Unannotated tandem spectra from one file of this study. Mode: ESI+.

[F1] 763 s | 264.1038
<mzs>99.0561 56.0479 71.0610 155.0588 91.0561 91.0601 103.0094 149.0228 183.0733 46.0279</mzs>
<intensities>100 15 15 10 5 5 5 5 5 4</intensities>

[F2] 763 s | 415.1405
<mzs>295.0935 212.0665 226.0663 397.1290 398.1164 191.0364 205.7895 281.9588 329.1609</mzs>
<intensities>100 67 33 33 33 29 29 29 29</intensities>

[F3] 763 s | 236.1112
<mzs>104.1071 132.1023 73.0290 60.0801 58.0673 236.1133 59.0721 71.0835 86.0928 127.0774</mzs>
<intensities>100 25 23 9 6 6 3 3 3 3</intensities>

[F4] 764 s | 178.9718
<mzs>68.0500 69.0464 95.0571 43.0183 59.0495 93.0439 95.0489 134.0328 137.0703 78.0302</mzs>
<intensities>100 100 100 33 33 33 33 33 33 29</intensities>

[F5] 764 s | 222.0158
<mzs>87.0442 43.0182 98.9766 45.0331</mzs>
<intensities>100 17 2 1</intensities>

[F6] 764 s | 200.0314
<mzs>44.0492 98.9752 124.0767</mzs>
<intensities>100 4 1</intensities>

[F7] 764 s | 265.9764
<mzs>122.0662 87.0430 124.0814 128.0755 136.0638 189.9619 207.9665 74.0636 100.0737 106.0194</mzs>
<intensities>100 67 67 67 67 67 67 33 33 33</intensities>

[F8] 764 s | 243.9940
<mzs>124.9313 45.0322 46.0650 85.0741 96.0539 107.0822 121.0485 127.0979 141.0517 167.9737</mzs>
<intensities>100 33 33 33 33 33 33 33 33 33</intensities>

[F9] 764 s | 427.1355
<mzs>136.0638 250.1028 130.0579 97.0242 130.0387 145.0276 250.0850 427.1413 72.9511 287.1692</mzs>
<intensities>100 47 24 12 12 12 12 12 10 10</intensities>

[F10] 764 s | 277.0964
<mzs>70.0642 112.0847 84.0449 235.2025 59.0570 70.0595 97.0698 102.0663 126.0532</mzs>
<intensities>100 60 40 40 20 20 20 17 17</intensities>

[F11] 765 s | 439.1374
<mzs>439.1367 182.0821 277.0880 85.0716 395.3394</mzs>
<intensities>100 4 4 3 3</intensities>

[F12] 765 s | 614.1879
<mzs>614.1953 357.0608 130.0468 268.1116 327.9762 409.0897 440.1425 612.6320</mzs>
<intensities>100 9 4 4 4 4 4 4</intensities>
